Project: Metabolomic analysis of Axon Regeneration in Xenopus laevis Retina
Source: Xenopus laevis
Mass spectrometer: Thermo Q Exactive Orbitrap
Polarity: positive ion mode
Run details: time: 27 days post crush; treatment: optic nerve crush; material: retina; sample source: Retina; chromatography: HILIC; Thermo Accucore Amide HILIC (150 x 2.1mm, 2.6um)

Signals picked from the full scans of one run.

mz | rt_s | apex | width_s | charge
193.1329 | 139 | 2.6e5 | 3 | -
371.2756 | 139 | 2.6e5 | 7 | -
366.3201 | 139 | 2.6e5 | 4 | -
350.1654 | 139 | 2.6e5 | 3 | -
590.4239 | 139 | 2.5e5 | 6 | -
252.1433 | 139 | 2.4e5 | 3 | -
658.5070 | 139 | 2.4e5 | 5 | -
428.3357 | 139 | 2.3e5 | 5 | -
206.1017 | 139 | 2.3e5 | 5 | -
480.3511 | 139 | 2.3e5 | 6 | -
358.2574 | 139 | 2.3e5 | 6 | -
460.3099 | 139 | 2.2e5 | 5 | -
209.2005 | 139 | 2.1e5 | 9 | -
620.4347 | 140 | 2.1e6 | 3 | 1
654.3955 | 140 | 1.7e6 | 3 | 1
121.0161 | 140 | 1.6e6 | 4 | -
520.3310 | 140 | 1.6e6 | 3 | 1
453.2080 | 140 | 1.5e6 | 3 | -
342.1006 | 140 | 1.1e6 | 3 | -
608.3829 | 140 | 7.7e5 | 3 | 1
719.3509 | 140 | 6.8e5 | 3 | 1
215.1247 | 140 | 6.1e5 | 3 | -
541.2604 | 140 | 5.8e5 | 3 | -
729.4165 | 140 | 5.5e5 | 5 | -
424.3618 | 140 | 5.1e5 | 3 | -
94.0654 | 140 | 5.0e5 | 6 | -
439.2205 | 140 | 4.9e5 | 3 | -
499.2205 | 140 | 4.8e5 | 5 | -
468.3879 | 140 | 4.3e5 | 3 | -
763.3769 | 140 | 4.0e5 | 3 | -
545.2439 | 140 | 3.9e5 | 3 | -
644.4917 | 140 | 3.3e5 | 3 | -
453.1660 | 140 | 3.3e5 | 9 | -
536.3635 | 140 | 3.2e5 | 3 | -
516.3877 | 140 | 3.2e5 | 3 | -
347.1296 | 140 | 3.0e5 | 5 | -
533.3430 | 140 | 2.9e5 | 7 | -
807.4033 | 140 | 2.7e5 | 5 | -
416.2837 | 140 | 2.6e5 | 4 | -
280.1898 | 140 | 2.6e5 | 5 | -
